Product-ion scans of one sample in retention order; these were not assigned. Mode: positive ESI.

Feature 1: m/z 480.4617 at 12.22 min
peakList <- data.frame(mz = c(146.1008, 159.1249, 312.2657, 370.3534, 463.3756, 464.4456, 477.3888, 478.3793, 478.4384, 480.4579),
  intensity = c(89, 68, 63, 55, 74, 64, 119, 93, 139, 999))

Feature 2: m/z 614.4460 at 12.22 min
peakList <- data.frame(mz = c(239.0849, 372.1818, 390.1868, 391.1866, 502.3129, 503.3149, 611.4172, 611.4578, 612.3392, 614.4386),
  intensity = c(33, 31, 95, 34, 216, 55, 29, 42, 29, 999))

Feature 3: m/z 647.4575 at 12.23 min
peakList <- data.frame(mz = c(279.0876, 405.1859, 423.1963, 424.2060, 517.3133, 535.3235, 536.3287, 537.3282, 645.4842, 647.4502),
  intensity = c(20, 44, 116, 33, 21, 242, 72, 28, 21, 999))

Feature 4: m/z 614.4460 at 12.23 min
peakList <- data.frame(mz = c(165.1304, 316.1145, 372.1780, 390.1862, 391.1885, 446.2451, 502.3124, 503.3148, 611.4219, 614.4379),
  intensity = c(21, 24, 39, 100, 32, 25, 204, 59, 23, 999))

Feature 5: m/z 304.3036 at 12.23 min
peakList <- data.frame(mz = c(140.9850, 212.2376, 213.2405),
  intensity = c(196, 999, 344))

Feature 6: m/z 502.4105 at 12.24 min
peakList <- data.frame(mz = c(125.1441, 237.1454, 238.1497, 245.1153, 431.3112, 460.3495, 499.3620, 500.3752, 500.5172, 502.4041),
  intensity = c(62, 206, 73, 84, 173, 65, 92, 98, 88, 999))

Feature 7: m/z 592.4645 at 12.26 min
peakList <- data.frame(mz = c(175.1104, 202.1247, 204.1402, 276.1231, 284.2988, 294.1327, 312.3267, 350.1963, 578.5858, 590.3933),
  intensity = c(257, 285, 411, 999, 253, 549, 440, 882, 970, 328))

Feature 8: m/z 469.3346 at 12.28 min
peakList <- data.frame(mz = c(107.0751, 220.0936, 332.2199, 352.3289, 443.8510, 452.3871, 466.3944, 467.3106, 467.3970, 469.3287),
  intensity = c(95, 88, 89, 71, 77, 85, 80, 210, 148, 999))

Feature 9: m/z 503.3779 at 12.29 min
peakList <- data.frame(mz = c(147.1169, 237.1445, 238.1499, 245.1163, 415.3126, 459.3411, 479.2519, 500.4018, 501.3763, 501.4239),
  intensity = c(213, 999, 374, 376, 213, 237, 202, 249, 406, 255))

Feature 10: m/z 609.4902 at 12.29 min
peakList <- data.frame(mz = c(204.1367, 236.2384, 264.2684, 276.1218, 294.1312, 350.1973, 390.1842, 502.3123, 590.5832, 591.5899),
  intensity = c(488, 432, 552, 672, 761, 348, 569, 646, 999, 444))

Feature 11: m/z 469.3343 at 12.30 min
peakList <- data.frame(mz = c(168.1392, 185.0934, 230.1931, 329.1778, 424.3331, 452.3879, 453.3916, 466.3798, 467.4232, 469.3292),
  intensity = c(44, 66, 46, 54, 44, 68, 49, 38, 53, 999))

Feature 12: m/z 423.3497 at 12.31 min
peakList <- data.frame(mz = c(142.1223, 146.0927, 151.0781, 170.1180, 171.1220, 284.2339, 323.2857, 421.2047, 421.3675, 423.3443),
  intensity = c(83, 49, 52, 131, 50, 52, 48, 194, 91, 999))

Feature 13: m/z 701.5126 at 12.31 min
peakList <- data.frame(mz = c(320.1484, 321.1530, 375.1888, 431.2470, 459.3167, 460.3295, 487.3095, 488.3049, 589.3831, 701.5043),
  intensity = c(140, 101, 86, 99, 224, 106, 104, 87, 129, 999))

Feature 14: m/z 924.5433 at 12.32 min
peakList <- data.frame(mz = c(583.2101, 593.1929, 625.2201, 626.2189, 627.2177, 643.2321, 644.2332, 921.5246, 922.5323, 924.5308),
  intensity = c(231, 263, 999, 581, 538, 463, 214, 776, 696, 318))

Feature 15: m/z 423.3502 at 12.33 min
peakList <- data.frame(mz = c(146.0969, 170.1183, 281.1399, 294.3179, 361.3134, 377.3423, 403.3849, 421.2045, 421.3600, 423.3447),
  intensity = c(123, 101, 81, 114, 153, 79, 70, 297, 182, 999))

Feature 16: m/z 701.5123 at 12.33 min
peakList <- data.frame(mz = c(256.1313, 274.1408, 283.2675, 320.1528, 459.3163, 488.3020, 589.3762, 640.4486, 699.6226, 701.5111),
  intensity = c(135, 169, 95, 142, 159, 97, 104, 103, 134, 999))

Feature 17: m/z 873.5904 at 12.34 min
peakList <- data.frame(mz = c(372.1889, 423.3395, 428.4276, 495.3283, 605.4171, 679.4611, 753.5391, 813.5591, 814.5703, 873.5807),
  intensity = c(193, 99, 204, 130, 113, 123, 100, 154, 128, 999))

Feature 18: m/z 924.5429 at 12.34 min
peakList <- data.frame(mz = c(593.1935, 625.2235, 626.2225, 627.2230, 643.2307, 644.2276, 921.5280, 922.0067, 922.5331, 924.5357),
  intensity = c(222, 999, 527, 337, 323, 195, 802, 181, 593, 214))

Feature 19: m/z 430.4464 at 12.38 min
peakList <- data.frame(mz = c(165.1285, 176.1426, 206.1546, 207.1604, 274.2507, 309.2856, 341.2506, 428.3531, 428.4254, 430.4420),
  intensity = c(9, 6, 36, 7, 11, 6, 7, 9, 224, 999))

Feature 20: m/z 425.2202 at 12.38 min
peakList <- data.frame(mz = c(109.1036, 135.1189, 143.0844, 298.2511, 309.2789, 341.2455, 365.1903, 409.3841, 422.3610, 425.2148),
  intensity = c(154, 150, 152, 180, 198, 372, 259, 171, 174, 999))

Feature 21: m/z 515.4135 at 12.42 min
peakList <- data.frame(mz = c(193.1201, 194.1226, 237.1099, 238.1148, 471.4196, 512.3669, 512.4006, 513.3860, 513.5176, 515.4062),
  intensity = c(544, 132, 670, 48, 45, 50, 56, 87, 68, 999))

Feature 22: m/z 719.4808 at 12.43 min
peakList <- data.frame(mz = c(166.0903, 348.1523, 413.2982, 551.2747, 607.3460, 608.3451, 631.8802, 716.5453, 716.6574, 717.5239),
  intensity = c(308, 379, 308, 275, 999, 369, 303, 350, 407, 634))

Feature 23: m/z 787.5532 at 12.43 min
peakList <- data.frame(mz = c(259.1474, 323.1576, 351.2195, 463.3531, 485.2924, 615.3895, 706.5624, 727.5278, 728.5205, 787.5432),
  intensity = c(129, 177, 103, 91, 89, 116, 107, 259, 260, 999))

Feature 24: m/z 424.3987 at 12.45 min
peakList <- data.frame(mz = c(107.0752, 144.0798, 215.1844, 284.2372, 285.2355, 298.2524, 372.3538, 373.3897, 422.3575, 424.3939),
  intensity = c(88, 66, 60, 73, 60, 103, 56, 72, 135, 999))

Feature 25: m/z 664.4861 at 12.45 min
peakList <- data.frame(mz = c(260.1285, 324.1480, 334.1990, 380.2071, 440.2327, 552.3501, 661.4672, 662.4994, 662.6290, 664.4791),
  intensity = c(205, 155, 122, 125, 138, 249, 139, 133, 132, 999))

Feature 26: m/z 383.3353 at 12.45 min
peakList <- data.frame(mz = c(95.0867, 121.0655, 147.0794, 161.0944, 193.1921, 249.2569, 261.2556, 285.2178, 340.3647, 381.3185),
  intensity = c(110, 999, 165, 109, 94, 104, 125, 106, 116, 330))

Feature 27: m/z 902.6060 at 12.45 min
peakList <- data.frame(mz = c(303.1183, 321.1362, 349.1285, 406.1867, 454.4324, 842.5670, 845.5435, 899.5943, 900.5896, 902.5967),
  intensity = c(204, 122, 484, 180, 188, 202, 202, 476, 377, 999))

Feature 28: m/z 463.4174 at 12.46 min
peakList <- data.frame(mz = c(105.0333, 105.0679, 107.0886, 188.0296, 348.2461, 381.2638, 393.3300, 417.3340, 424.3292, 463.4131),
  intensity = c(57, 55, 65, 103, 60, 52, 56, 59, 67, 999))

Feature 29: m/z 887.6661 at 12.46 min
peakList <- data.frame(mz = c(303.1154, 346.1578, 549.2549, 591.2554, 608.2752, 609.2632, 663.4034, 775.5352, 885.5930, 887.6597),
  intensity = c(94, 113, 90, 109, 125, 104, 83, 167, 126, 999))

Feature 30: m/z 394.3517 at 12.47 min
peakList <- data.frame(mz = c(121.0643, 134.0972, 148.1132, 149.0205, 268.1850, 269.1877, 322.2527, 323.2610, 337.2773, 394.3466),
  intensity = c(34, 207, 53, 33, 49, 24, 73, 102, 36, 999))

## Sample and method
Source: Cyanobacteria
MS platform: maXis
Study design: A crude extract library of field-collected marine cyanobacteria from Panama and the Red Sea, profiled by LC-MS/MS for natural product discovery. Each run is a different field collection, with no designed comparison between groups.
Preparation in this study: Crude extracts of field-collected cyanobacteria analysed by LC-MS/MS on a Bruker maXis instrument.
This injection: method: maXis LC-MS/MS; material: field-collected marine cyanobacteria crude extract
Data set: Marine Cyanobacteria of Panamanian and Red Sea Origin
